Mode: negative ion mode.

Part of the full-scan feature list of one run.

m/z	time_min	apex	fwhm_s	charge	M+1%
641.129	4.40	9.1e1	6	-	-
1967.234	4.40	8.2e1	5	-	-
845.173	4.40	6.4e1	5	-	-
479.537	4.40	5.9e1	5	-	-
1569.095	4.40	5.8e1	4	-	-
1356.263	4.40	4.7e1	4	-	-
1514.191	4.40	4.5e1	4	-	-
721.086	4.40	4.4e1	4	-	-
1452.242	4.40	4.2e1	8	-	-
927.137	4.40	4.1e1	4	-	-
477.062	4.42	1.1e5	8	-	-
478.045	4.42	4.6e3	5	-	-
479.060	4.42	4.5e3	10	-	-
446.021	4.42	3.9e3	5	-	-
447.041	4.42	3.7e3	5	-	-
477.588	4.42	3.5e3	6	-	-
448.048	4.42	2.7e3	7	1	40
557.028	4.42	2.6e3	5	1	22
477.404	4.42	1.9e3	5	-	-
446.695	4.42	1.1e3	5	1	10
446.558	4.42	8.8e2	5	-	-
241.000	4.42	8.3e2	5	1	12
299.987	4.42	6.3e2	4	-	-
1114.215	4.42	5.5e2	6	1	57
639.126	4.42	4.8e2	6	-	-
445.041	4.42	3.2e2	6	-	-
259.014	4.42	3.2e2	6	-	-
481.072	4.42	2.8e2	7	-	-
478.721	4.42	2.8e2	5	-	-
1003.069	4.42	2.6e2	6	-	-
478.451	4.42	2.5e2	5	-	-
283.997	4.42	2.5e2	6	-	-
636.142	4.42	2.3e2	6	-	-
479.715	4.42	2.1e2	5	-	-
320.961	4.42	2.0e2	4	-	-
383.058	4.42	2.0e2	6	1	24
1091.027	4.42	2.0e2	6	1	40
493.069	4.42	1.9e2	6	-	-
478.635	4.42	1.8e2	5	-	-
1002.069	4.42	1.7e2	6	-	-
205.044	4.42	1.7e2	5	-	-
446.380	4.42	1.6e2	4	-	-
719.083	4.42	1.5e2	5	-	-
429.047	4.42	1.4e2	6	-	-
154.055	4.42	1.2e2	5	-	-
285.001	4.42	1.2e2	6	-	-
224.004	4.42	1.2e2	6	-	-
1006.071	4.42	1.1e2	7	-	-
315.018	4.42	1.1e2	5	-	-
300.997	4.42	1.0e2	6	-	-
290.987	4.42	1.0e2	6	-	-
1461.138	4.42	1.0e2	7	-	-
274.990	4.42	9.4e1	5	-	-
301.989	4.42	9.3e1	4	-	-
793.084	4.42	7.7e1	7	1	51
873.171	4.42	6.6e1	5	-	-
1463.130	4.42	5.8e1	5	-	-
1094.011	4.42	5.7e1	5	-	-
285.993	4.42	5.4e1	5	-	-
507.053	4.42	5.2e1	5	-	-
1078.028	4.42	5.0e1	5	-	-
1653.191	4.42	4.7e1	5	-	-
488.056	4.42	4.1e1	6	-	-
1404.173	4.42	4.0e1	6	-	-
1063.038	4.42	3.9e1	9	-	-
1405.205	4.42	3.6e1	4	-	-
671.098	4.42	3.5e1	7	-	-
1084.218	4.42	3.4e1	4	-	-
1492.139	4.44	9.3e2	7	-	-
509.065	4.44	5.6e2	6	1	24
1486.132	4.44	2.4e2	6	-	-
331.025	4.44	1.8e2	7	-	-
463.054	4.44	1.7e2	9	1	31
1085.027	4.44	1.3e2	6	-	-
491.053	4.44	1.3e2	4	-	-
997.072	4.44	1.1e2	6	-	-
1459.129	4.44	1.1e2	7	-	-
462.048	4.44	1.0e2	6	-	-
461.044	4.44	7.7e1	9	-	-
448.847	4.44	6.7e1	5	-	-
527.064	4.44	6.6e1	6	-	-
1457.151	4.44	6.3e1	5	-	-
993.097	4.44	6.0e1	7	-	-
1571.101	4.44	5.7e1	4	-	-
449.284	4.44	4.1e1	8	-	-
332.018	4.44	3.8e1	7	-	-
1008.057	4.46	4.1e2	7	-	-
1495.138	4.46	2.6e2	6	-	-
977.126	4.46	1.8e2	7	-	-
283.001	4.46	1.8e2	6	-	-
1010.059	4.46	1.5e2	6	-	-
601.956	4.46	1.4e2	10	-	-
621.970	4.46	8.7e1	6	-	-
1485.136	4.46	5.6e1	6	-	-
480.586	4.46	4.4e1	6	-	-
1109.037	4.47	2.8e2	8	1	46
604.955	4.47	2.6e2	9	1	22
602.952	4.47	1.7e2	9	-	-
622.966	4.47	1.3e2	9	-	-
603.953	4.47	1.3e2	8	-	-
525.059	4.47	9.9e1	9	-	-
600.957	4.47	9.5e1	9	-	-
619.962	4.47	9.2e1	10	-	-
624.964	4.47	8.8e1	7	-	-
1107.026	4.47	6.5e1	7	-	-
1011.064	4.49	5.0e2	9	1	47
491.047	4.49	1.2e2	12	1	27
1015.061	4.49	1.1e2	7	-	-
543.064	4.49	8.0e1	9	-	-
1043.070	4.49	3.8e1	6	-	-
532.989	4.51	1.7e2	7	-	-
534.987	4.51	1.1e2	7	-	-
507.148	4.57	6.8e1	5	-	-
483.129	4.59	3.4e1	8	-	-
565.195	4.63	7.7e2	3	-	-
517.137	4.63	4.0e1	7	-	-
156.897	4.63	3.8e1	11	-	-
929.243	4.64	9.1e1	6	1	48
989.231	4.64	3.8e1	10	1	66
521.204	4.66	1.5e3	5	-	-
329.140	4.66	6.8e2	4	-	-
991.246	4.66	3.2e2	6	1	45
475.184	4.66	1.4e2	5	-	-
621.137	4.66	9.7e1	4	-	-
947.252	4.66	9.3e1	9	-	-
575.123	4.66	5.7e1	6	-	-
473.121	4.66	4.7e1	5	-	-
722.033	4.66	3.8e1	4	-	-
717.280	4.68	3.5e2	11	1	43
973.233	4.68	2.7e2	8	1	48
464.113	4.68	6.7e1	5	-	-
556.216	4.69	3.5e1	9	-	-
555.223	4.71	1.1e2	6	-	-
1085.353	4.71	3.7e1	7	-	-
341.105	4.73	1.6e2	6	-	-
389.127	4.73	1.3e2	7	1	23
193.052	4.73	7.7e1	8	-	-
195.066	4.73	4.9e1	4	-	-
562.061	4.76	2.2e2	4	-	-
663.978	4.76	5.8e1	4	-	-
542.006	4.76	3.7e1	4	-	-
551.180	4.76	3.6e1	9	-	-
161.894	4.78	3.7e1	18	-	-
579.196	4.83	1.6e2	5	-	-
913.346	4.85	3.8e1	10	-	-
223.062	4.86	2.1e2	3	-	-
686.917	4.86	6.1e1	4	-	-
761.269	4.86	3.9e1	7	-	-
463.145	4.88	1.9e3	4	1	25
565.037	4.88	3.5e2	5	-	-
558.068	4.88	3.3e2	7	-	-
501.107	4.88	2.6e2	3	-	-
519.070	4.88	2.2e2	4	-	-
179.056	4.88	1.7e2	4	-	-
517.070	4.88	1.4e2	3	-	-
153.056	4.88	1.4e2	4	-	-
499.116	4.88	1.4e2	4	-	-
113.026	4.88	7.7e1	4	-	-
622.990	4.88	6.7e1	3	-	-
178.842	4.88	4.8e1	7	-	-
1038.131	4.88	4.8e1	3	-	-
562.060	4.90	3.5e2	7	-	-
160.894	4.93	5.3e1	263	-	-
478.086	4.95	4.3e1	11	-	-
857.256	4.98	3.5e3	4	1	43
913.177	4.98	2.8e2	4	1	36
985.137	4.98	8.2e1	4	1	44
956.184	4.98	7.0e1	5	-	-
983.132	4.98	6.4e1	8	1	86
647.071	4.98	4.2e1	4	-	-
952.180	4.98	3.5e1	7	-	-
494.080	5.00	1.3e3	3	-	-
496.084	5.00	1.8e2	3	-	-
447.094	5.03	6.4e1	4	-	-
916.171	5.05	4.6e1	3	-	-
894.238	5.05	4.1e1	6	-	-
895.246	5.05	3.7e1	8	-	-
519.190	5.07	3.3e2	4	1	28
339.127	5.07	2.3e2	3	-	-
827.244	5.07	1.3e2	6	1	45
621.114	5.07	7.3e1	6	-	-
416.106	5.10	7.9e2	3	-	-
429.183	5.10	6.8e1	6	-	-
533.170	5.17	4.0e2	3	1	31
503.158	5.17	7.6e1	4	-	-
775.249	5.20	1.8e3	6	1	39
551.180	5.20	5.8e2	6	1	30
877.177	5.20	1.1e2	7	-	-
903.135	5.20	9.1e1	8	-	-
389.125	5.20	8.6e1	8	-	-
901.135	5.20	7.3e1	4	1	85
833.166	5.20	6.1e1	4	-	-
875.177	5.20	5.0e1	4	-	-
905.140	5.20	4.5e1	5	-	-
790.234	5.22	2.9e2	6	-	-
845.150	5.22	5.1e1	7	-	-
715.256	5.22	3.7e1	6	-	-
416.107	5.25	5.8e1	3	-	-
519.185	5.25	3.8e1	8	-	-
463.097	5.27	1.4e3	4	-	-
